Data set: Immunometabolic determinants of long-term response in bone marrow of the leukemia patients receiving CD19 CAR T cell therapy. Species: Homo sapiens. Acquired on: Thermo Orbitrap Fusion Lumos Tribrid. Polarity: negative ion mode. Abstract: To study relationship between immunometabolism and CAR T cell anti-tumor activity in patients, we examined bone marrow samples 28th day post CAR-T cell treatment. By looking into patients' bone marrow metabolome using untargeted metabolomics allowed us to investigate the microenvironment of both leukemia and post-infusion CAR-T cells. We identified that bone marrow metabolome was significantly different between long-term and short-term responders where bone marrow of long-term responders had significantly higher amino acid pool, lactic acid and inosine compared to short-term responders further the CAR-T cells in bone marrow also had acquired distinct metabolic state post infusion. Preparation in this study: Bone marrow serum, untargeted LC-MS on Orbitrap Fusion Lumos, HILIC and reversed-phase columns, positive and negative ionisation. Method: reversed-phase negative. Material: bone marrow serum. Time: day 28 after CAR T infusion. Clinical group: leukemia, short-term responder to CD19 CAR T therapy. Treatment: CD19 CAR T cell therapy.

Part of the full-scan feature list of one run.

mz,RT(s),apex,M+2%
225.0883,331,2.1e5,-
219.8456,332,2.9e5,-
361.1254,333,2.3e5,-
356.0988,333,1.2e6,-
382.1006,334,5.1e5,-
695.1126,334,2.1e5,-
510.1844,336,2.1e5,-
453.1634,336,2.1e5,-
368.0493,337,1.4e6,8
350.0389,337,8.1e5,8
396.0444,337,3.9e5,-
1010.4189,337,3.2e5,-
394.0286,337,2.8e5,-
324.0596,337,2.7e5,-
212.0023,337,2.4e5,-
416.0113,337,2.1e5,-
451.1476,338,4.3e5,-
278.1145,339,3.3e5,-
533.0590,341,1.2e6,12
489.0694,341,3.4e5,12
592.1031,341,3.1e5,-
555.0408,341,2.4e5,17
371.0845,341,2.1e5,-
693.8016,341,2.8e5,-
224.9885,343,4.8e5,-
186.0772,343,2.1e5,-
185.0432,343,4.4e5,-
572.1605,344,2.3e5,-
195.0524,344,1.5e6,-
683.8408,344,3.3e5,-
151.0708,345,6.1e5,-
116.0505,345,1.1e6,-
261.0410,345,9.8e5,31
145.0506,345,8.4e5,-
655.2267,345,7.6e5,-
333.0405,345,6.0e5,-
497.1420,345,5.4e5,-
583.0927,345,5.3e5,-
481.6596,345,5.2e5,-
142.0661,345,5.1e5,-
355.0254,345,5.1e5,-
329.0262,345,4.9e5,109
348.0049,345,4.9e5,-
231.0874,345,4.7e5,-
225.0645,345,4.6e5,-
552.0949,345,4.4e5,-
491.1249,345,4.3e5,-
356.0248,345,4.3e5,-
349.0125,345,4.2e5,33
506.0888,345,4.2e5,-
425.0087,345,4.1e5,-
489.1067,345,3.9e5,-
741.1773,345,3.8e5,-
407.0035,345,3.6e5,15
339.0574,345,3.5e5,-
513.1100,345,3.4e5,-
514.1096,345,3.3e5,-
507.0960,345,3.1e5,-
469.0998,345,2.9e5,-
501.6324,345,2.9e5,-
487.1125,345,2.7e5,-
361.1268,345,2.7e5,-
365.1352,345,2.7e5,-
194.0458,345,2.6e5,-
523.1413,345,2.6e5,-
394.0104,345,2.2e5,-
565.0875,345,2.2e5,-
528.3150,346,5.0e5,-
328.0675,346,2.2e5,-
152.1168,347,6.5e5,-
855.5309,347,3.3e5,-
590.0808,347,2.5e5,-
176.0387,347,2.2e5,-
476.0319,348,2.7e5,-
364.0545,348,2.5e5,-
540.1343,349,2.5e5,-
256.9552,350,3.4e5,-
740.2752,350,1.1e6,-
942.5631,350,2.9e5,-
331.0608,350,2.6e5,-
683.2537,352,3.1e5,-
528.1342,352,2.4e5,-
194.0572,352,6.0e5,-
558.7290,352,3.2e5,-
315.8641,352,2.5e5,-
249.0381,353,2.3e5,-
188.9864,354,1.2e6,4
355.0719,355,3.4e5,-
334.9114,355,2.5e5,-
357.0828,355,2.1e5,-
729.4158,356,3.4e5,-
157.0507,356,9.4e5,-
444.0658,356,2.8e5,-
562.0920,356,2.4e5,-
411.1275,357,2.5e5,-
386.0599,357,2.3e5,-
578.1600,357,2.2e5,-
1116.0899,359,9.5e5,-
206.9727,359,7.0e5,-
571.3003,359,6.0e5,7
291.1088,359,2.3e5,-
434.0216,359,3.6e5,-
941.9285,360,8.7e5,-
522.1845,360,6.5e5,-
775.3767,360,4.2e5,9
324.0596,360,3.3e5,-
737.8573,360,1.3e6,-
572.0701,360,6.9e5,14
609.2170,360,3.0e5,-
143.0714,360,2.2e5,-
519.9721,360,2.1e5,-
259.1299,361,1.2e6,-
465.1631,361,5.6e5,-
281.1118,361,2.1e5,-
166.1325,362,7.6e5,-
277.0863,362,5.3e5,-
298.1411,362,2.4e5,-
1046.0366,362,2.3e5,-
896.4486,362,1.1e6,13
755.3871,362,3.3e5,-
319.1037,362,2.3e5,-
356.0494,363,9.7e5,7
322.0618,363,7.7e5,-
400.0394,363,5.3e5,-
422.0216,363,4.1e5,-
158.0823,363,3.5e5,-
507.9721,363,3.2e5,19
544.9619,363,2.2e5,-
230.9970,364,4.5e5,-
478.0741,364,4.0e5,-
1052.0420,365,6.5e5,-
724.2438,365,5.8e5,-
564.0728,365,2.2e5,-
255.8223,366,3.1e5,-
224.1380,366,2.6e5,-
182.0281,367,3.7e5,-
162.8392,367,2.9e5,-
311.0710,367,2.5e5,-
294.0556,367,5.4e5,-
538.0751,367,3.4e5,-
142.0663,368,2.8e5,-
186.0561,368,2.3e5,-
268.0397,369,7.9e5,-
293.1145,369,6.1e5,-
138.0561,369,3.5e5,-
1049.0298,369,2.3e5,-
718.4627,369,2.3e5,-
328.1516,370,3.3e5,-
298.0869,370,2.3e5,-
254.0605,370,2.2e5,-
659.8071,371,3.9e5,-
1028.4692,371,2.4e5,-
1176.5429,371,1.3e6,-
258.0441,371,1.3e6,-
921.9233,371,2.5e5,-
309.1194,371,2.4e5,-
569.0567,372,3.8e5,-
426.0554,372,3.4e5,-
909.4697,372,3.3e5,-
709.3297,372,3.3e5,-
612.3005,373,2.9e5,-
886.4052,374,3.3e5,-
508.0275,374,2.8e5,10
604.0971,374,2.4e5,-
245.1031,374,2.1e5,-
913.4432,375,8.1e5,17
517.1965,375,2.2e5,-
795.3490,375,2.2e5,-
444.0658,377,1.4e6,9
973.9915,377,1.2e6,-
727.4367,378,4.9e5,-
814.4684,378,3.1e5,-
612.7682,379,4.6e5,-
1204.5599,379,2.9e5,-
684.7947,379,3.7e5,-
1102.5316,379,3.3e5,-
641.2789,380,4.8e5,-
1018.4964,380,4.2e5,-
165.0194,381,1.0e6,-
777.8266,381,8.2e5,-
797.8001,381,2.9e5,-
720.2711,381,7.7e5,-
171.0122,381,6.7e5,-
353.1454,381,3.7e5,-
619.2234,382,1.3e6,11
159.0663,382,7.4e5,-
246.0384,382,3.6e5,-
363.1199,382,3.2e5,-
1123.4860,383,7.2e5,-
197.0432,383,7.1e5,-
282.9938,383,5.4e5,-
134.0611,383,3.6e5,-
319.9838,383,2.9e5,-
902.4158,383,7.7e5,-
750.2915,383,4.1e5,-
761.2828,383,2.7e5,-
178.2961,383,2.3e5,-
762.2813,384,1.1e6,-
757.7731,384,6.9e5,-
753.2989,384,5.1e5,-
